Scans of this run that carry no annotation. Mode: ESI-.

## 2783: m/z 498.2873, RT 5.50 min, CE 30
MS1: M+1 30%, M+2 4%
vs, above 50% of base peak: 498.2873
w, below 5%: 498.1145	498.4238	498.4619	498.5079

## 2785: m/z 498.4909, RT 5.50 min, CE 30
vs, above 50% of base peak: 55.3645
s, 20-50%: 55.3680	124.5680

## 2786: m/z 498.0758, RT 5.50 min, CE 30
vs, above 50% of base peak: 55.3645
s, 20-50%: 55.3679

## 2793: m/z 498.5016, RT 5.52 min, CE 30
vs, above 50% of base peak: 55.3645
s, 20-50%: 55.3679	124.5680

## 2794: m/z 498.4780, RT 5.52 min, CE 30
vs, above 50% of base peak: 498.2875
w, below 5%: 498.0618	498.4249	498.4607

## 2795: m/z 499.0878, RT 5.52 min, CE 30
vs, above 50% of base peak: 124.8307

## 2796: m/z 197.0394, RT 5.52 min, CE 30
vs, above 50% of base peak: 85.6316	110.1875	116.7051	134.4462	135.6489

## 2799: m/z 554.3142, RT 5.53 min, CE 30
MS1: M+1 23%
vs, above 50% of base peak: 554.3137
w, below 5%: 70.0547	304.2124	389.1818

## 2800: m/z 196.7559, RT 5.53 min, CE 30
vs, above 50% of base peak: 65.1581	75.2571	104.8662	106.6574	109.7864

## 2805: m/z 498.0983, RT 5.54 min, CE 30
vs, above 50% of base peak: 197.0569

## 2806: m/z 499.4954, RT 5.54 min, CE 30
vs, above 50% of base peak: 124.8309

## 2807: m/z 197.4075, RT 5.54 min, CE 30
vs, above 50% of base peak: 55.6448	74.3075	95.9291

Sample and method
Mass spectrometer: Thermo Q Exactive Plus Orbitrap
Study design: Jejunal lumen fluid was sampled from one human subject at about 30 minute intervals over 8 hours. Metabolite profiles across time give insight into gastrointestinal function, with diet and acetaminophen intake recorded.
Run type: pooled QC
Method: HILIC, negative mode
Run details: material: Jejunum
Data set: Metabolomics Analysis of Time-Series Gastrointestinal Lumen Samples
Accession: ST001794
